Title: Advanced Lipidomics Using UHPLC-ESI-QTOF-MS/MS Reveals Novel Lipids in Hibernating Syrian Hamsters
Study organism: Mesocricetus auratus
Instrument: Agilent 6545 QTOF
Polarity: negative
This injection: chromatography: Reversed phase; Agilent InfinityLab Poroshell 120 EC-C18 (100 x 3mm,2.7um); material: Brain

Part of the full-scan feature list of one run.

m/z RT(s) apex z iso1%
930.4962 183 4.6e2 - -
1176.2332 184 2.6e3 1 38
533.4542 184 2.4e3 - -
436.2825 184 2.3e3 1 38
564.3300 184 2.1e3 1 34
501.2416 184 2.0e3 - -
481.4002 184 1.8e3 - -
433.3304 184 1.5e3 - -
417.3323 184 1.2e3 - -
675.5415 184 1.2e3 1 44
415.3156 184 1.1e3 - -
661.5262 184 9.9e2 - -
321.2420 184 9.2e2 - -
340.2072 184 9.0e2 - -
485.3477 184 8.5e2 - -
351.2201 184 7.3e2 - -
377.2281 184 7.2e2 - -
594.4846 184 7.0e2 - -
443.3105 184 6.2e2 - -
368.2805 184 5.5e2 - -
459.2310 184 5.4e2 - -
365.2365 184 5.3e2 - -
526.3465 184 4.8e2 - -
578.3455 185 2.0e3 1 44
674.3675 185 1.9e3 1 41
401.3057 185 1.8e3 - -
663.5221 185 1.5e3 1 38
567.3313 185 1.1e3 - -
583.2447 185 1.0e3 - -
393.2675 185 5.3e2 - -
375.2752 187 2.0e3 - -
581.3476 187 1.0e3 - -
562.3510 187 7.3e2 - -
576.3672 187 6.7e2 - -
413.3001 187 5.5e2 - -
918.4962 187 4.3e2 - -
545.3689 188 1.7e3 - -
408.9191 188 5.5e2 - -
592.3635 188 5.4e2 - -
347.0106 189 6.0e2 - -
549.3209 189 5.4e2 - -
180.9739 189 4.9e2 - -
535.3065 189 4.8e2 - -
305.2478 190 3.2e3 1 23
763.4032 190 1.4e3 - -
417.3246 190 7.3e2 - -
293.2475 190 7.2e2 - -
902.5023 190 5.6e2 1 61
371.2800 191 3.5e3 1 30
298.2746 191 2.6e3 - -
382.2958 191 1.8e3 - -
636.3512 191 1.8e3 1 32
477.2984 191 1.7e3 - -
537.3405 191 7.3e2 - -
441.3213 191 6.3e2 - -
787.4404 191 5.2e2 - -
669.3779 191 5.1e2 - -
669.4595 191 4.4e2 - -
650.3671 192 2.1e3 1 30
151.9952 192 1.6e3 - -
599.3795 192 6.2e2 - -
429.3212 192 5.4e2 - -
638.3752 192 4.7e2 - -
411.3198 192 4.7e2 - -
900.4882 192 4.7e2 - -
487.3258 192 4.6e2 - -
525.3425 193 2.2e3 - -
462.2987 193 2.0e3 1 28
533.2866 193 7.4e2 - -
531.3516 193 6.1e2 - -
453.3176 193 5.5e2 - -
385.3060 193 4.9e2 - -
694.3968 193 4.9e2 - -
545.3687 194 3.4e3 1 31
543.3536 194 1.6e3 1 34
551.3586 194 1.6e3 - -
559.3475 194 1.0e3 1 28
580.5302 194 9.8e2 - -
604.3616 194 8.7e2 1 48
410.9161 194 7.1e2 - -
573.3621 194 6.3e2 - -
571.3518 194 6.0e2 1 49
305.0218 194 5.0e2 - -
884.4934 194 5.0e2 1 58
582.3769 195 1.2e3 1 42
501.3431 195 1.1e3 - -
499.3625 195 9.7e2 - -
620.4998 195 7.5e2 - -
576.3311 195 7.2e2 - -
608.3593 195 6.4e2 1 54
513.3430 195 5.9e2 - -
586.3579 195 5.4e2 - -
731.5828 195 5.4e2 - -
510.3505 195 5.0e2 - -
597.3611 195 4.8e2 - -
280.9812 195 4.3e2 - -
527.2568 196 2.6e3 1 28
667.4888 196 2.4e3 1 51
1202.2499 196 2.0e3 1 40
689.5378 196 2.0e3 1 55
